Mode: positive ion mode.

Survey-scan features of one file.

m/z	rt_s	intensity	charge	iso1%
390.323	621	4.1e1	-	-
154.991	621	1.3e1	-	-
382.260	622	2.6e1	-	-
111.985	622	1.9e1	-	-
405.337	622	1.6e1	-	-
376.304	622	1.1e1	-	-
182.986	622	1.7e1	-	-
143.962	622	1.7e1	-	-
425.287	622	1.6e1	-	-
184.984	622	1.6e1	-	-
569.250	622	1.5e1	-	-
100.507	623	1.8e1	-	-
673.296	623	1.3e1	-	-
335.258	623	4.8e1	1	29
733.290	623	1.4e1	-	-
367.645	624	2.2e1	-	-
261.226	624	4.0e1	-	-
335.256	625	4.6e1	-	-
186.957	625	3.6e1	-	-
141.959	626	3.7e1	-	-
540.306	626	1.9e1	-	-
390.321	627	2.4e1	-	-
492.272	627	2.5e1	-	-
113.014	628	1.2e1	-	-
145.949	628	1.3e1	-	-
521.276	629	3.1e1	-	-
139.992	630	2.6e1	-	-
128.952	630	3.5e1	-	-
130.969	631	3.1e1	-	-
140.995	631	1.3e1	-	-
477.284	631	2.8e1	-	-
241.882	632	1.6e1	-	-
478.282	632	1.3e1	-	-
515.322	632	1.9e1	-	-
705.332	633	2.0e1	1	55
733.289	633	2.0e1	-	-
366.151	633	1.4e1	-	-
705.809	633	1.1e1	-	-
497.309	634	3.4e1	-	-
704.825	634	1.3e1	-	-
